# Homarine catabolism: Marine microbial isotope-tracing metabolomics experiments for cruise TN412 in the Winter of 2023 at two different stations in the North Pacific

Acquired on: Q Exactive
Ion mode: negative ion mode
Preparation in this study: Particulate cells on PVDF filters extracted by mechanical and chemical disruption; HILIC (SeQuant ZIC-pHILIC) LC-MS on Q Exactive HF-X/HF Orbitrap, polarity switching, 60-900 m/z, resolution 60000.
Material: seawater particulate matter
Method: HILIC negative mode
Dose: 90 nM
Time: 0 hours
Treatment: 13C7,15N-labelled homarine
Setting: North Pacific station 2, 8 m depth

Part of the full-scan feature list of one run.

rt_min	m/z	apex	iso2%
22.87	136.051	8.6e5	-
22.88	61.987	1.2e6	-
22.93	136.051	7.9e5	-
22.94	132.056	1.0e6	-
22.94	105.045	6.8e5	-
23.07	91.029	1.8e6	-
23.21	61.995	3.7e6	-
23.22	132.983	8.4e5	-
23.24	74.993	3.7e6	-
23.27	61.987	1.1e6	-
23.28	61.995	3.9e6	-
23.30	76.990	5.8e5	-
23.39	81.045	5.8e5	-
23.52	132.056	6.9e5	-
23.55	76.987	1.5e6	-
23.56	99.019	5.7e5	-
23.58	132.056	7.7e5	-
23.73	76.987	2.2e6	-
23.73	65.013	1.7e6	-
23.73	136.051	1.2e6	-
23.73	73.016	8.2e5	-
23.78	105.045	6.3e5	-
23.79	132.056	8.0e5	-
23.79	93.008	6.5e5	-
23.79	121.040	6.2e5	-
23.82	125.035	8.1e5	-
23.82	111.019	7.1e5	-
23.82	99.019	6.6e5	-
23.82	96.008	6.4e5	-
23.84	113.035	5.8e5	-
23.85	132.983	7.7e5	-
23.91	76.987	1.6e6	-
23.93	65.997	8.1e5	-
23.93	132.983	7.3e5	-
23.93	81.045	5.8e5	-
24.02	93.008	5.6e5	-
24.04	90.970	3.1e6	-
24.08	65.997	8.5e5	-
24.11	111.019	7.5e5	-
24.13	65.997	8.4e5	-
24.13	132.983	6.4e5	-
24.14	107.035	1.1e6	-
24.14	99.019	7.5e5	-
24.21	99.019	8.4e5	-
24.27	99.019	8.2e5	-
24.27	96.008	8.2e5	-
24.27	97.040	6.6e5	-
24.34	76.987	1.4e6	-
24.34	73.016	8.0e5	-
24.34	69.008	6.6e5	-
24.36	99.019	8.5e5	-
24.36	113.035	6.7e5	-
24.36	93.008	5.7e5	-
24.37	96.008	8.1e5	-
24.39	136.051	1.5e6	-
24.39	82.029	1.2e6	-
24.45	156.942	8.5e5	-
24.47	140.965	1.2e6	16
24.47	97.040	8.4e5	-
24.48	109.040	3.9e6	-
24.48	91.029	2.2e6	-
24.48	122.035	1.8e6	-
24.48	134.035	1.2e6	-
24.48	125.035	1.1e6	-
24.48	148.051	1.0e6	-
24.48	65.997	9.8e5	-
24.48	121.040	8.7e5	-
24.48	81.045	7.9e5	-
24.48	105.045	7.1e5	-
24.50	68.013	4.3e6	-
24.53	180.957	1.6e6	-
24.53	222.915	6.6e5	-
24.54	246.930	1.4e6	-
24.56	352.895	6.8e5	-
24.57	62.996	4.2e6	-
24.57	312.902	7.4e5	-
24.60	336.889	1.1e6	-
24.62	303.902	1.0e6	-
24.62	250.920	7.4e5	-
24.64	62.996	3.8e6	-
24.65	123.019	5.6e5	-
24.68	356.885	1.4e6	-
24.70	111.019	1.2e6	-
24.70	397.860	6.2e5	-
24.71	409.867	1.4e6	-
24.71	515.831	1.1e6	-
24.71	442.851	7.9e5	-
24.73	389.871	1.3e6	-
24.74	110.035	8.2e5	-
24.76	462.850	1.2e6	-
24.76	568.812	7.8e5	-
24.76	621.794	5.6e5	-
24.79	272.922	2.6e6	-
24.79	548.817	1.1e6	-
24.80	188.939	2.5e7	-
24.80	166.957	8.6e6	-
24.83	184.967	4.5e6	-
24.83	295.907	1.9e6	-
24.85	96.987	3.1e6	-
24.86	442.866	5.6e5	-
24.88	76.987	6.8e6	-
24.88	68.013	6.3e6	-
24.88	73.016	3.8e6	-
24.88	65.013	2.5e6	-
24.88	122.035	1.6e6	-
24.88	65.997	1.4e6	-
24.88	82.029	1.3e6	-
24.88	99.019	1.3e6	-
24.88	66.009	1.2e6	-
24.88	96.008	1.2e6	-
24.88	125.035	1.2e6	-
24.88	75.008	1.1e6	-
24.88	97.040	1.1e6	-
24.88	69.008	1.0e6	-
24.88	113.035	8.9e5	-
24.88	124.051	6.8e5	-
24.89	61.995	5.1e6	-
24.89	601.804	2.5e6	-
24.89	229.935	1.6e6	-
24.89	686.277	1.2e6	-
24.89	295.405	1.1e6	-
24.89	666.782	1.1e6	-
24.89	739.260	9.6e5	-
24.91	162.959	5.9e7	-
24.91	526.828	3.3e6	-
24.91	654.788	3.1e6	-
24.91	368.384	2.9e6	-
24.91	484.851	2.8e6	-
24.91	613.298	1.7e6	-
24.91	590.815	1.4e6	-
24.91	652.789	1.3e6	-
24.91	495.836	1.2e6	-
24.91	362.891	6.3e5	-
24.92	400.868	7.6e7	-
24.92	612.797	2.6e7	-
24.92	122.966	2.4e7	-
24.92	268.925	1.8e7	-
24.92	506.832	1.6e7	-
24.92	559.815	1.0e7	-
24.92	546.825	8.6e6	-
24.92	109.040	3.9e6	-
24.92	401.370	3.3e6	-
24.92	348.388	3.2e6	-
24.92	844.722	2.0e6	-
24.92	707.769	1.2e6	-
24.92	825.227	7.3e5	-
24.94	334.896	4.9e7	-
24.94	440.861	2.1e7	-
24.94	718.762	1.0e7	-
24.94	632.793	8.3e6	-
24.94	579.810	7.8e6	-
24.94	685.775	6.7e6	-
24.94	771.744	3.8e6	-
24.94	791.740	2.8e6	-
24.94	732.093	1.9e6	-
24.94	560.316	1.8e6	-
24.94	767.414	1.4e6	-
24.94	108.019	1.2e6	-
24.94	719.263	1.2e6	-
24.94	580.312	9.3e5	-
24.94	137.035	8.4e5	-
24.94	114.019	8.0e5	-
24.94	85.003	7.9e5	-
24.94	138.030	7.4e5	-
24.94	93.008	7.3e5	-
24.94	164.046	6.8e5	-
24.94	661.451	5.9e5	-
24.94	120.056	5.8e5	-
24.95	228.932	6.2e7	-
24.95	294.904	4.6e7	-
24.95	367.882	3.4e7	-
24.95	347.886	3.3e7	-
24.95	100.984	2.2e7	-
24.95	144.975	1.4e7	-
24.95	824.726	1.2e7	-
24.95	665.779	9.4e6	-
24.95	140.977	5.3e6	-
24.95	738.758	5.2e6	-
24.95	206.949	5.2e6	-
24.95	312.914	5.1e6	-
24.95	453.850	4.7e6	-
24.95	314.900	4.4e6	-
24.95	696.775	2.0e6	-
24.95	202.952	2.0e6	-
24.95	802.740	1.8e6	-
24.95	666.281	1.5e6	-
24.95	877.708	1.0e6	-
24.95	537.833	8.5e5	-
